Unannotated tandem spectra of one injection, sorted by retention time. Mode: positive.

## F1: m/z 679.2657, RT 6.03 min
20-100% at m/z 365.136; 337.104.
5-20% at m/z 366.140; 338.105.

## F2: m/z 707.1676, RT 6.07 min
20-100% at m/z 707.168; 365.136.
5-20% at m/z 366.139; 357.069.
0-5% at m/z 224.063; 355.068; 356.070; 373.093; 361.021; 663.367; 300.073; 446.121; 705.599; 449.109; 445.130; 447.124; 539.126; 374.119; 430.103; 361.129; 367.246; 467.323; 371.085; 269.127; 521.479; 705.304; 390.100; 429.081.

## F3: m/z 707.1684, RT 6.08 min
20-100% at m/z 707.168; 365.135.
5-20% at m/z 366.138; 299.060; 373.101; 357.073; 224.061; 445.121.
0-5% at m/z 705.613; 431.073; 389.044.

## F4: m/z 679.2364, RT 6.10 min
20-100% at m/z 365.136; 337.105; 366.139.
5-20% at m/z 338.106.

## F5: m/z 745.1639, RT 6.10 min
20-100% at m/z 742.574; 467.805; 300.158; 337.100; 531.821; 137.105; 157.120; 743.440; 642.461; 226.037; 444.268; 575.474; 348.013; 362.021; 724.992; 108.081; 328.670; 554.863; 562.336; 574.891; 213.121; 484.364; 313.204; 357.069; 555.378; 683.229; 175.135; 425.177.

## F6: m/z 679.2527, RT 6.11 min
20-100% at m/z 365.136; 337.104.
5-20% at m/z 366.140; 338.108.
0-5% at m/z 367.140.

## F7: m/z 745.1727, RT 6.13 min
20-100% at m/z 745.177.
5-20% at m/z 117.087; 233.174; 99.071; 225.048; 743.526; 503.317; 743.386; 204.155.
0-5% at m/z 741.548; 158.122; 190.157; 444.265; 742.593; 743.290; 438.291; 241.977; 439.780; 342.009; 483.354; 386.721; 456.323; 595.969; 115.070; 118.091; 273.186; 303.024; 362.136.

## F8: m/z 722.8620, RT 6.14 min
20-100% at m/z 117.087; 175.131; 233.173; 137.105; 115.068; 291.217.
5-20% at m/z 99.073; 166.122; 108.084; 87.041; 176.136; 195.148; 101.094; 173.117; 204.154; 234.183; 262.198; 664.455; 157.123; 367.272; 407.310; 337.098; 289.202; 599.436; 118.089; 542.392; 483.354; 663.456.

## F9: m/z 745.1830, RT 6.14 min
20-100% at m/z 745.178.
5-20% at m/z 743.542; 175.127; 563.377.
0-5% at m/z 233.174; 299.062; 438.275; 540.025; 115.072; 679.457; 737.495; 166.118; 265.183; 273.708; 365.149; 416.242; 503.107; 506.348; 655.565; 320.232; 211.094; 221.036; 337.101; 318.072; 395.726; 560.857; 721.078; 229.140.

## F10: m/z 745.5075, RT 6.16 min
20-100% at m/z 745.518.
5-20% at m/z 447.291; 99.075; 380.252; 117.084; 233.174; 496.892; 525.362; 514.091; 613.415; 159.137; 196.108; 447.809; 743.862; 468.313; 720.031; 409.261; 438.295; 576.102; 179.112; 217.102; 261.129; 496.041; 721.505; 351.227; 703.142.

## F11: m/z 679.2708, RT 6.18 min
20-100% at m/z 365.137; 337.107; 366.142.
5-20% at m/z 338.108; 367.146.

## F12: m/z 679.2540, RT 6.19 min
20-100% at m/z 365.135; 337.105; 366.139.
5-20% at m/z 338.108.

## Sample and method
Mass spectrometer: maXis
Run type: blank
Title: DrugMetabolism
Keywords: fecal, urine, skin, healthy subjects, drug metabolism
